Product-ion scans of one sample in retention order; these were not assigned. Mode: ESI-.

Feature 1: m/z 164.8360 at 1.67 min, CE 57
peak_mz	RelativeIntensity
121.029	100
121.051	2
164.836	35

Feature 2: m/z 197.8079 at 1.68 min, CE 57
peak_mz	RelativeIntensity
61.988	15
86.028	2
141.911	6
153.899	5
160.842	39
162.839	100
197.808	65

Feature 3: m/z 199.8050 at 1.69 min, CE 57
peak_mz	RelativeIntensity
61.988	9
103.992	5
124.081	5
143.910	7
155.898	6
162.839	70
164.836	62
199.805	100

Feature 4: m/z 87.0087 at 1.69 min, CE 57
peak_mz	RelativeIntensity
83.999	100

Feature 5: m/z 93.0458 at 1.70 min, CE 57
peak_mz	RelativeIntensity
66.035	12
93.046	100

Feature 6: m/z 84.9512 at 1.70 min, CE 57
peak_mz	RelativeIntensity
51.903	1
54.431	1
68.956	11
84.951	100

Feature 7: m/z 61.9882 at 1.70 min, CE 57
peak_mz	RelativeIntensity
61.988	100

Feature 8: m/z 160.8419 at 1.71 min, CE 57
peak_mz	RelativeIntensity
63.004	1
89.065	1
120.991	1
160.842	100

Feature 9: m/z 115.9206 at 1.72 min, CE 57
peak_mz	RelativeIntensity
51.400	7
53.449	8
54.063	8
60.250	9
73.291	9
99.926	89
111.161	10
115.921	100

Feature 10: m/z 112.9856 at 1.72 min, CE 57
peak_mz	RelativeIntensity
68.996	100
112.986	3

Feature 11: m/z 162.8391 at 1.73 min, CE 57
peak_mz	RelativeIntensity
92.996	3
118.992	5
142.992	1
162.839	100

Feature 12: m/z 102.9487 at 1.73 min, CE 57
peak_mz	RelativeIntensity
73.029	100
78.497	23
87.925	53

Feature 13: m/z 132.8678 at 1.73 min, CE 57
peak_mz	RelativeIntensity
52.216	2
62.220	2
63.584	2
68.297	2
102.618	3
115.921	5
132.868	100

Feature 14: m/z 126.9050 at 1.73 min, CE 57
peak_mz	RelativeIntensity
76.929	1
76.936	1
126.905	100

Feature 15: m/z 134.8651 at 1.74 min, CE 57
peak_mz	RelativeIntensity
60.909	2
95.096	2
104.933	2
134.865	100

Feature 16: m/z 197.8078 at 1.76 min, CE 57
peak_mz	RelativeIntensity
61.988	18
97.059	2
103.920	6
123.902	2
141.913	8
153.900	9
160.842	40
162.839	100
197.808	77

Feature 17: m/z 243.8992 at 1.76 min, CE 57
peak_mz	RelativeIntensity
61.988	100
89.926	2
103.920	4
151.914	3
197.906	15
215.919	2
243.900	37

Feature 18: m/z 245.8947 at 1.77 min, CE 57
peak_mz	RelativeIntensity
61.988	100
153.909	2
199.902	15
245.895	35

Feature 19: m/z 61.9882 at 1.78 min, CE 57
peak_mz	RelativeIntensity
61.988	100

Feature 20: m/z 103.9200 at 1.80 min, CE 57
peak_mz	RelativeIntensity
66.081	4
78.694	5
87.925	7
103.920	100

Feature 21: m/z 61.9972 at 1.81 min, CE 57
peak_mz	RelativeIntensity
61.988	100

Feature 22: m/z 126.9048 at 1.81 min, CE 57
peak_mz	RelativeIntensity
78.749	1
126.905	100

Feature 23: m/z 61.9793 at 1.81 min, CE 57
peak_mz	RelativeIntensity
61.988	100

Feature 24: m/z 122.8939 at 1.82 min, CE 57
peak_mz	RelativeIntensity
75.574	21
87.709	23
109.122	24
122.894	100

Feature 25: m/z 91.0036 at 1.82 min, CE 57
peak_mz	RelativeIntensity
90.730	87
90.934	100

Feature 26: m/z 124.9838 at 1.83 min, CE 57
peak_mz	RelativeIntensity
61.988	100
93.046	30
96.960	67

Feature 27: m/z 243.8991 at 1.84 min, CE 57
peak_mz	RelativeIntensity
61.988	100
103.920	5
151.914	2
197.906	18
215.920	3
243.899	40

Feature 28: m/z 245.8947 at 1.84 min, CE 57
peak_mz	RelativeIntensity
61.988	100
91.921	2
153.909	3
199.902	14
245.895	32

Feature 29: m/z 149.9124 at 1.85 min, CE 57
peak_mz	RelativeIntensity
61.988	5
87.925	2
103.920	100

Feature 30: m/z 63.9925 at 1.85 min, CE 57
peak_mz	RelativeIntensity
52.013	1
63.993	100

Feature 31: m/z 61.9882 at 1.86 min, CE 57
peak_mz	RelativeIntensity
61.988	100

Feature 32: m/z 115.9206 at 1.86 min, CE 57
peak_mz	RelativeIntensity
58.954	7
99.926	73
115.921	100

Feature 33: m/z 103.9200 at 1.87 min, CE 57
peak_mz	RelativeIntensity
61.326	2
70.032	2
87.925	11
93.592	4
103.920	100

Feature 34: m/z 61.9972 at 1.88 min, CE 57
peak_mz	RelativeIntensity
61.988	100

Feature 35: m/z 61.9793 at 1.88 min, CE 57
peak_mz	RelativeIntensity
61.988	100

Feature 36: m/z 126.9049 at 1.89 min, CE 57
peak_mz	RelativeIntensity
104.925	1
126.905	100

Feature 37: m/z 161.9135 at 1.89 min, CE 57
peak_mz	RelativeIntensity
59.023	2
61.988	24
99.926	21
115.921	100
123.162	2
161.913	10

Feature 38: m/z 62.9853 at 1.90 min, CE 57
peak_mz	RelativeIntensity
62.985	100
62.992	30

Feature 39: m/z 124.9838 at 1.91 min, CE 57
peak_mz	RelativeIntensity
61.988	100
86.986	18
87.073	17

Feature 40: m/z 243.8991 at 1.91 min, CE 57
peak_mz	RelativeIntensity
61.988	100
103.920	5
151.914	3
197.907	18
215.920	2
243.899	35

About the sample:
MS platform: Thermo Q Exactive HF hybrid Orbitrap
Study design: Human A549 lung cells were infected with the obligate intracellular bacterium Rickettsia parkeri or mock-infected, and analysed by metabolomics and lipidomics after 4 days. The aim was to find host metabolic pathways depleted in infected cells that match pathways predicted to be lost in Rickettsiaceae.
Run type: blank
Dataset: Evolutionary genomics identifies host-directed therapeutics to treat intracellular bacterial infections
